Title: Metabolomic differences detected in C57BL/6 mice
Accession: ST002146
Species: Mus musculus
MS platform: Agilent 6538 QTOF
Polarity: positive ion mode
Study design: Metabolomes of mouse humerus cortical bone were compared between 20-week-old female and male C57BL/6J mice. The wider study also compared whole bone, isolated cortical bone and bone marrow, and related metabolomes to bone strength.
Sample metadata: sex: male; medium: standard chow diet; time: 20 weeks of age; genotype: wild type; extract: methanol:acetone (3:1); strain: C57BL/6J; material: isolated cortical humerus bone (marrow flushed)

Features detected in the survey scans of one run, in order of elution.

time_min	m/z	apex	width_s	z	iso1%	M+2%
3.86	139.910	2.0e3	8	-	-	-
3.86	298.028	1.4e3	12	-	-	-
3.86	868.467	1.4e3	7	-	-	-
3.89	103.036	9.4e3	25	-	-	-
3.89	255.999	3.4e3	12	-	-	-
3.89	594.340	2.8e3	11	-	-	-
3.89	703.237	2.8e3	11	-	-	-
3.89	250.862	2.6e3	16	-	-	-
3.89	224.857	1.9e3	10	-	-	-
3.89	160.000	1.8e3	10	-	-	-
3.89	140.994	1.7e3	10	-	-	-
3.89	509.150	1.6e3	15	-	-	-
3.89	220.023	1.5e3	8	-	-	-
3.91	687.263	1.1e4	10	1	25	46
3.91	184.089	1.0e4	16	-	-	-
3.91	671.292	8.8e3	11	1	32	34
3.91	122.923	8.0e3	14	-	-	-
3.91	267.107	5.1e3	5	-	-	-
3.91	255.994	4.6e3	12	-	-	-
3.91	266.835	3.6e3	16	-	-	-
3.91	229.923	3.5e3	12	-	-	-
3.91	242.922	2.2e3	8	-	-	-
3.91	424.737	1.7e3	14	-	-	-
3.93	681.323	1.2e4	8	1	37	-
3.93	697.292	1.1e4	10	1	33	17
3.93	248.866	7.2e3	12	-	-	-
3.93	264.839	7.2e3	15	-	-	-
3.93	232.891	5.4e3	11	-	-	-
3.93	328.053	4.3e3	10	-	-	-
3.93	713.270	2.3e3	10	-	-	-
3.93	234.891	2.3e3	10	-	-	-
3.93	197.979	2.2e3	11	-	-	-
3.93	608.377	2.2e3	11	-	-	-
3.93	228.155	2.2e3	14	-	-	-
3.93	245.133	2.2e3	5	-	-	-
3.93	273.949	2.0e3	11	-	-	-
3.93	450.739	2.0e3	12	-	-	-
3.93	216.918	1.6e3	16	-	-	-
3.95	618.343	9.5e3	14	2	68	-
3.95	342.070	8.0e3	10	-	-	-
3.95	326.097	4.5e3	10	-	-	-
3.95	225.985	4.2e3	8	-	-	-
3.95	204.004	4.0e3	7	-	-	-
3.95	358.044	3.9e3	8	-	-	-
3.95	344.029	2.7e3	10	-	-	-
3.95	257.979	2.6e3	11	-	-	-
3.95	365.100	1.4e3	8	-	-	-
3.98	626.324	6.5e3	12	2	81	-
3.98	272.178	5.4e3	11	-	-	-
3.98	306.072	4.7e3	18	-	-	-
3.98	116.102	2.4e3	12	-	-	-
3.98	617.357	2.2e3	5	-	-	-
3.98	111.088	1.6e3	10	-	-	-
3.98	268.257	1.5e3	14	-	-	-
3.98	453.201	1.4e3	15	-	-	-
4.00	624.341	2.2e3	5	-	-	-
4.00	625.350	2.0e3	7	2	83	-
4.02	316.206	8.9e3	20	-	-	-
4.02	448.048	8.4e3	18	-	-	-
4.02	290.096	6.0e3	11	-	-	-
4.02	610.352	5.1e3	12	2	80	-
4.04	294.221	1.1e4	20	-	-	-
4.04	301.049	1.1e4	14	-	-	-
4.04	426.064	1.1e4	12	-	-	-
4.04	115.048	6.5e3	12	-	-	-
4.04	1213.692	4.1e3	14	1	67	-
4.04	555.232	3.5e3	8	-	-	-
4.04	539.262	2.9e3	30	-	-	-
4.04	573.057	2.8e3	18	-	-	-
4.04	219.173	1.5e3	22	-	-	-
4.07	451.958	7.4e3	10	-	-	-
4.07	676.086	6.3e3	12	-	-	-
4.07	632.126	6.1e3	7	-	-	-
4.07	257.086	6.1e3	10	-	-	-
4.07	541.008	5.4e3	10	-	-	-
4.07	823.085	3.5e3	12	-	-	-
4.07	1017.955	3.2e3	23	-	-	-
4.07	1133.040	2.8e3	7	-	-	-
4.07	310.218	2.4e3	8	-	-	-
4.07	1236.074	2.4e3	7	-	-	-
4.07	636.909	2.1e3	23	-	-	-
4.07	1101.003	2.1e3	5	-	-	-
4.09	779.118	1.2e4	8	-	-	-
4.09	529.094	1.2e4	10	-	-	-
4.09	582.974	1.1e4	23	-	-	-
4.09	507.112	1.0e4	8	-	-	-
4.09	648.051	9.5e3	8	-	-	-
4.09	654.112	8.4e3	8	-	-	-
4.09	848.978	8.1e3	10	1	27	46
4.09	892.943	7.6e3	23	-	-	-
4.09	801.103	6.9e3	11	-	-	-
4.09	1083.029	6.9e3	7	-	-	-
4.09	789.042	6.2e3	7	-	-	-
4.09	1061.049	6.1e3	7	-	-	-
4.09	1170.089	6.1e3	5	-	-	-
4.09	723.963	5.8e3	11	-	-	-
4.09	501.061	5.7e3	7	-	-	-
4.09	980.001	5.5e3	8	-	-	-
4.09	1208.045	5.4e3	8	-	-	-
4.09	1105.012	5.3e3	8	1	50	56
